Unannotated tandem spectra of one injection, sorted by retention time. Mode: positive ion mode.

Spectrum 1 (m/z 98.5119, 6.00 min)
87.004 999
89.104 145
95.008 132
96.007 364

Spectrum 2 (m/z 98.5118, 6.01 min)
77.001 174
87.003 999
88.024 164
95.007 153
96.012 465
97.011 169

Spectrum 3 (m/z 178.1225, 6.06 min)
89.941 62
101.006 72
116.928 98
119.047 150
120.055 69
121.060 59
140.996 82
152.964 78
178.124 999

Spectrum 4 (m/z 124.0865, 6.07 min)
79.018 59
83.061 52
99.950 79
100.031 79
109.017 74
124.085 999

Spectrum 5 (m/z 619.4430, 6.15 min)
136.971 55
184.070 80
283.015 84
283.049 82
331.959 58
341.300 55
350.319 67
379.992 75
419.187 64
427.169 55
446.321 60
453.786 55
484.767 95
492.108 75
510.116 67
549.206 62
549.546 55
619.441 999

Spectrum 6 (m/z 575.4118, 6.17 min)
184.080 106
223.892 59
237.976 42
239.225 41
264.267 53
301.079 45
308.080 73
318.996 37
341.324 52
346.118 42
351.224 45
363.120 50
400.280 45
500.238 59
504.309 42
549.173 52
573.286 39
575.413 999

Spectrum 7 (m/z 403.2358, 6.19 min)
144.094 81
161.013 94
173.083 200
174.091 112
188.117 155
194.005 89
216.138 127
227.142 119
228.140 342
299.097 86
333.150 84
359.175 150
361.210 99
373.189 127
387.204 84
388.221 249
401.268 502
403.238 999

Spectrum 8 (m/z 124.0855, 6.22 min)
80.056 82
88.021 39
95.086 111
99.949 78
100.031 153
114.932 88
117.955 118
124.086 999

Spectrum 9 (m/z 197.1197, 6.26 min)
79.052 126
81.072 232
93.072 192
95.077 110
105.071 82
107.088 110
111.115 110
123.116 159
129.085 106
131.001 828
137.130 212
149.010 742
163.143 143
167.024 999
169.053 102
173.982 94
193.135 106
197.119 616

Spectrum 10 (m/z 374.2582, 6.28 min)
81.056 62
95.077 73
131.001 148
137.129 66
149.010 309
153.119 64
167.021 73
197.223 64
237.125 66
245.224 95
263.241 262
264.239 99
282.049 73
337.205 635
337.290 106
338.214 267
355.208 75
374.257 999

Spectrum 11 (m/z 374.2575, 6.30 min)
98.106 86
123.115 80
133.100 83
167.021 188
220.811 95
245.226 115
264.242 86
293.097 140
293.962 92
294.958 83
319.198 127
337.202 331
339.228 92
341.166 99
355.216 89
356.226 86
372.292 156
374.257 999

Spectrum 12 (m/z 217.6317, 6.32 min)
80.946 120
95.087 139
131.000 189
140.066 81
149.013 266
153.933 73
167.023 69
176.942 93
186.135 116
186.832 139
189.124 100
197.119 999
203.121 69
206.123 363
207.121 42
212.210 85
216.091 69

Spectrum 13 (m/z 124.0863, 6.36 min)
81.070 61
124.086 999

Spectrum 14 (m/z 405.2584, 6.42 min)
123.040 156
137.047 121
150.914 62
185.075 67
188.103 64
191.027 64
206.046 107
213.113 110
213.995 81
224.043 64
285.165 62
326.199 70
362.215 78
365.250 72
381.213 81
389.302 193
403.241 156
405.256 999

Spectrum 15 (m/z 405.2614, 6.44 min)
123.041 74
166.073 106
184.069 76
197.119 112
218.040 76
228.137 71
231.090 90
252.135 71
327.242 85
335.190 85
337.190 74
343.167 76
348.186 128
366.076 96
389.307 123
402.758 76
403.238 139
405.256 999

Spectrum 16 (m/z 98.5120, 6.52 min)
74.974 542
78.002 626
86.004 254
87.004 796
88.018 457
91.001 406
95.014 508
96.009 999

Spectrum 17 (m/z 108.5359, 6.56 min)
86.010 702
86.977 513
87.006 675
96.011 999
104.004 837
105.014 837

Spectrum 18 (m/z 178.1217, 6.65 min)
101.004 160
118.953 62
119.049 258
120.052 50
140.997 98
147.029 90
153.933 95
159.976 81
178.119 999

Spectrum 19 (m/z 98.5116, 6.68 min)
87.005 999
95.992 238
96.009 539
97.009 174

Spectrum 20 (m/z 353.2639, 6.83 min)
77.012 103
82.063 89
130.049 86
146.995 89
175.149 92
184.073 75
242.043 92
245.110 89
264.267 161
295.276 86
306.192 120
312.023 82
324.249 82
331.149 140
332.291 86
347.198 86
351.215 99
353.266 999

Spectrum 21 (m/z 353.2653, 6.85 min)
93.066 118
101.004 213
109.102 177
117.065 127
181.044 104
184.071 123
209.092 195
233.118 114
264.268 118
268.232 109
280.160 109
306.997 145
313.208 118
332.246 104
351.140 123
351.232 377
351.272 236
353.266 999

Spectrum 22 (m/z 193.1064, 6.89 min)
116.001 347
133.065 184
135.042 999
149.004 296
161.984 255
166.012 316

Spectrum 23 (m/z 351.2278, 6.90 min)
81.074 36
86.103 46
93.067 38
95.084 54
129.031 40
135.090 45
179.032 49
184.070 72
198.005 46
227.061 38
279.056 40
282.092 42
283.698 49
330.143 44
343.282 42
346.149 40
349.236 42
351.228 999

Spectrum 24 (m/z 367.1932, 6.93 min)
79.054 68
133.097 76
155.040 76
184.068 66
197.037 61
203.083 71
237.090 68
243.111 68
251.095 83
295.184 83
319.167 68
329.198 81
329.240 83
346.366 63
359.284 83
365.134 159
365.224 66
367.195 999

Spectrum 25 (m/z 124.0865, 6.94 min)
113.961 79
124.086 999

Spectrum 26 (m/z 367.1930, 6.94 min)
86.098 118
90.973 122
168.981 106
196.068 97
206.060 85
238.145 134
240.064 85
248.852 110
257.071 114
297.064 93
319.194 138
328.226 110
331.749 118
334.116 81
365.069 77
365.138 341
365.272 106
367.194 999

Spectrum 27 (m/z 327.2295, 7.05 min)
119.086 50
132.989 81
145.066 59
145.104 71
153.092 87
159.107 121
163.145 50
187.147 99
210.127 59
224.102 124
231.994 78
239.171 74
251.179 84
293.226 68
297.137 53
298.193 81
317.205 59
327.233 999

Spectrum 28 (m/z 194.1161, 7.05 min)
82.948 92
94.075 88
95.089 83
122.057 130
131.981 166
132.039 185
133.098 111
135.046 347
136.043 153
150.047 180
153.975 97
158.994 55
170.958 83
171.957 139
175.086 97
184.074 106
194.119 999

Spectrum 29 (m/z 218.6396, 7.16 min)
97.099 130
98.969 108
131.003 103
135.116 95
140.998 108
149.010 166
154.940 85
193.975 144
194.012 122
207.129 999
208.129 144
217.103 297

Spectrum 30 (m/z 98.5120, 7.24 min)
86.007 232
87.002 323
96.011 999

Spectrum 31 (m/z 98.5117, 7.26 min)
87.001 999
96.010 239
97.011 326

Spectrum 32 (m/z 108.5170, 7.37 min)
87.004 999
95.103 354
97.943 548
104.015 516

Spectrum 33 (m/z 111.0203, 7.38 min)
87.004 999
88.006 339
96.008 882
97.010 432
97.027 193
101.010 228
103.947 105
106.012 164
108.017 374
109.014 175

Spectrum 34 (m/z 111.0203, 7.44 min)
78.000 306
78.110 209
87.003 902
88.004 271
88.023 116
91.054 165
94.898 131
96.007 466
97.009 567
97.030 674
98.007 126
99.013 999
100.005 97
105.012 165
106.013 281
106.032 179
107.013 150
109.022 276

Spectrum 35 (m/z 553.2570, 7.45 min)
89.058 66
179.982 73
202.069 56
252.117 77
281.148 56
289.024 68
314.836 56
328.697 66
369.337 59
411.256 96
439.692 91
466.978 61
498.189 68
531.192 73
534.243 82
539.491 89
551.345 108
553.256 999

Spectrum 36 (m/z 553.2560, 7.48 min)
107.013 86
136.931 74
155.010 66
175.127 86
246.031 81
263.932 145
293.224 71
331.211 69
341.236 84
386.243 128
410.764 86
415.808 128
469.135 71
479.327 116
501.219 71
523.260 93
530.866 74
553.254 999

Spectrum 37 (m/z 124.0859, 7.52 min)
79.052 70
124.085 999

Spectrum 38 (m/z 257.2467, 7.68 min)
83.091 125
95.087 67
97.063 61
103.076 85
114.075 58
117.091 67
125.097 97
149.013 76
153.987 67
154.940 58
176.974 73
187.176 82
214.986 76
215.986 76
216.196 88
225.146 49
239.237 52
257.244 999

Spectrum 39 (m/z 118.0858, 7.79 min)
90.901 44
118.087 999

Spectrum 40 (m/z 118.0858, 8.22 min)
116.970 71
117.957 310
117.978 80
118.086 999

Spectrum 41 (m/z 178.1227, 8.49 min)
79.044 145
122.057 60
123.044 68
134.068 72
135.943 85
137.105 117
138.125 52
159.949 93
178.119 999

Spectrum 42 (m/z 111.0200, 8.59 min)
78.997 160
87.005 215
88.002 137
88.021 113
89.001 230
96.009 98
97.009 999
98.005 234
99.011 195
100.015 105
106.013 460
107.013 105
109.017 152

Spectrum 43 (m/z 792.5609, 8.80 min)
125.001 27
184.073 769
185.075 104
186.076 31
265.251 26
266.258 33
267.267 28
339.292 32
352.281 36
603.534 44
604.547 41
605.550 999
606.552 311
607.561 126
788.615 134
789.616 185
790.565 204
792.556 40

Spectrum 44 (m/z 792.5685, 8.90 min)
184.073 774
185.075 125
186.078 46
339.293 48
341.301 50
352.290 49
603.532 33
604.528 59
605.480 72
605.549 999
606.552 482
607.556 114
652.536 32
788.615 137
789.622 127
790.560 256
790.622 65
792.567 68

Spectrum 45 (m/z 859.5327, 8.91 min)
175.147 65
184.072 517
207.996 117
283.018 348
283.998 72
313.274 351
578.531 74
597.495 115
598.496 72
599.498 999
600.509 567
601.526 248
602.523 75
603.536 549
605.590 106
856.587 93
857.491 127
859.526 100

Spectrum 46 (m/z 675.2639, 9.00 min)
95.087 33
125.001 28
125.129 32
184.047 28
184.072 450
185.065 30
187.096 27
227.014 32
310.108 30
391.157 34
396.258 32
407.142 198
408.150 115
408.964 29
486.280 37
535.518 36
672.485 54
675.265 999

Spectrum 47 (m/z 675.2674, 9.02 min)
123.119 37
184.072 999
185.073 42
228.232 31
313.277 32
314.275 39
341.904 27
382.296 32
407.146 131
408.148 51
462.732 29
617.506 29
639.527 28
671.204 28
671.478 40
673.241 29
673.529 36
675.264 397

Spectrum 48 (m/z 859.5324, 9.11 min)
83.088 64
109.102 72
175.148 79
184.072 558
207.996 154
283.025 215
313.267 243
314.285 64
597.487 172
599.433 90
599.506 999
600.508 395
601.514 180
602.520 79
603.530 453
604.526 64
673.529 77
859.544 320

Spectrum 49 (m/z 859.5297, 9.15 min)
123.114 99
184.073 358
207.996 280
283.018 191
284.016 165
313.272 254
314.275 109
361.268 109
597.480 161
599.501 999
600.430 101
600.499 487
601.517 262
603.536 651
604.536 135
673.516 171
675.536 111
859.535 443

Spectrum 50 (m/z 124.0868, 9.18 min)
107.059 28
124.086 999

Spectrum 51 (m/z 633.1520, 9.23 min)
169.056 36
223.061 32
285.008 35
299.061 90
355.068 29
357.065 73
371.100 84
373.104 34
375.096 36
447.111 28
507.333 37
575.466 34
595.706 33
629.546 38
630.411 33
630.445 51
630.560 45
633.150 999

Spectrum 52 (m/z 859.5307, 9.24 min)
117.068 113
184.073 472
203.175 141
207.998 347
283.023 163
313.275 671
314.274 105
323.287 117
488.206 96
576.504 141
597.494 220
599.502 999
600.507 697
601.509 345
603.533 525
856.649 113
857.510 163
859.530 333

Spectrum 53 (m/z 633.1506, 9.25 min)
104.108 36
224.060 44
225.056 33
232.052 40
242.027 32
256.815 33
301.063 45
357.056 62
357.244 42
372.100 92
373.100 68
374.102 63
436.828 43
447.146 50
542.151 36
571.370 35
629.550 51
633.149 999

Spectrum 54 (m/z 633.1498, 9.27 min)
153.155 48
209.036 53
223.066 73
225.060 45
227.042 89
269.992 46
301.059 69
356.064 116
358.051 68
445.129 85
447.114 50
466.235 57
629.576 77
630.452 137
630.565 91
631.382 50
631.444 62
633.152 999

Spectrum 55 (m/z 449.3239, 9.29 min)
97.099 83
127.012 47
155.012 77
187.148 53
188.921 47
214.035 47
239.053 47
243.927 45
268.274 64
286.121 51
361.222 55
363.223 49
379.158 49
383.261 51
390.177 55
394.278 64
410.775 49
449.325 999

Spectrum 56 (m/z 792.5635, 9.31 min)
124.999 59
184.072 796
185.075 72
186.079 28
265.252 31
266.257 29
339.288 55
341.302 33
352.288 59
603.533 31
604.540 35
605.549 999
606.554 449
607.555 76
788.615 193
789.617 209
790.560 274
790.631 52

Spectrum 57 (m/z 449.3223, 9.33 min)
174.924 43
174.994 65
183.036 93
197.063 52
197.944 52
202.105 43
269.215 58
278.945 50
294.936 43
299.129 58
339.173 69
353.118 45
400.291 47
406.375 62
444.319 43
446.348 67
447.297 99
449.324 999

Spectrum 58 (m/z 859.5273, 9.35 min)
96.088 73
184.074 311
185.080 62
207.997 154
239.236 71
269.222 60
283.014 188
313.272 189
597.497 126
598.496 80
599.436 74
599.504 999
600.505 599
601.516 225
603.528 195
604.536 63
673.519 132
859.530 159

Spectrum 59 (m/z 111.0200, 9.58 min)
79.002 257
88.005 250
97.010 999
98.008 478
100.009 206
106.013 705
107.009 257
108.126 242
111.019 264

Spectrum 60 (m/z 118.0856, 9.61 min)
94.939 45
118.084 999

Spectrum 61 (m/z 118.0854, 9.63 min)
116.974 276
117.963 88
118.086 999

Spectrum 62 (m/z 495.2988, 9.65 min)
95.087 14
97.100 15
128.062 17
141.163 11
142.914 12
182.932 15
195.941 16
240.974 12
271.988 13
329.245 13
353.023 17
354.074 12
357.885 12
369.378 11
425.454 16
428.751 11
460.842 15
495.300 999

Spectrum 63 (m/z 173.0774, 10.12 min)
130.061 142
132.064 52
155.955 76
173.079 999

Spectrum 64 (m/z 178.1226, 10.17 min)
119.047 180
178.124 999

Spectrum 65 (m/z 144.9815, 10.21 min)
85.034 68
104.047 117
117.958 49
121.966 999
123.969 46
126.966 74
131.962 92
133.969 95
144.984 529

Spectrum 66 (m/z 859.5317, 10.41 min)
149.130 83
184.072 739
185.074 148
207.998 341
283.019 417
313.275 228
597.492 109
598.481 112
599.500 999
600.513 423
601.513 249
602.529 85
603.529 195
604.538 114
698.658 82
855.582 168
857.516 333
859.526 187

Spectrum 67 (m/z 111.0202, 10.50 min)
78.000 229
78.929 122
83.058 97
87.005 205
88.005 127
90.011 161
97.010 999
98.006 180
99.078 112
100.013 219
105.922 102
106.018 492
107.012 161
109.002 127
109.019 575
111.018 166

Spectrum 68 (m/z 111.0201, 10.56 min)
88.004 611
96.010 239
97.008 999
98.007 194
100.014 552
101.008 239
102.023 306
106.014 723
109.017 760

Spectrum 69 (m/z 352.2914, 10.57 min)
95.084 50
97.968 22
104.104 29
178.988 40
184.073 999
185.078 147
186.081 35
248.237 37
264.267 502
265.271 74
308.751 29
312.326 34
314.162 20
315.252 25
316.093 20
343.285 141
343.785 104
344.282 70

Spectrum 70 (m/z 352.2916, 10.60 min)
82.063 29
85.102 43
121.029 41
125.002 30
166.060 32
184.072 999
185.075 79
208.214 48
225.101 48
238.964 34
259.269 30
264.268 583
265.072 45
265.268 149
301.745 52
326.901 30
343.288 95
343.787 79

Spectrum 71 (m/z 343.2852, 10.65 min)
85.101 86
162.905 92
163.072 128
171.081 75
184.072 999
186.041 75
186.066 83
186.983 97
239.240 56
244.094 72
244.124 72
263.875 56
264.274 420
265.253 75
320.907 64
341.212 67
341.269 122
343.283 167

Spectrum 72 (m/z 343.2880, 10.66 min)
81.069 32
85.104 42
86.101 42
122.106 50
162.907 37
184.073 999
185.080 57
211.205 47
239.232 35
240.233 54
262.887 45
264.268 484
265.270 72
275.149 37
301.166 80
306.256 34
315.243 52
341.267 67

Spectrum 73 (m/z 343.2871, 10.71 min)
76.079 52
85.098 49
96.079 65
109.100 95
125.000 92
127.006 71
184.071 999
185.079 54
187.024 54
190.993 46
235.874 49
239.234 141
250.114 65
256.262 54
264.269 557
265.261 103
341.131 152
341.267 198

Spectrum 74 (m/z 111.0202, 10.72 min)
87.002 92
88.003 267
90.995 112
97.009 999
98.007 112
99.012 89
100.016 142
104.089 86
106.015 218
109.019 333
111.022 297

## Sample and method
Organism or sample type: Mus musculus
Instrument: maXis
Study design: Untargeted metabolomics of mouse tissues (feces, cecum, small and fetal intestine, placenta, brain) in a murine model of autism. Dams were given Streptococcus or saline, and PIC or saline control treatments, and offspring and maternal samples were profiled.
Dataset: CalTech murine model autism study
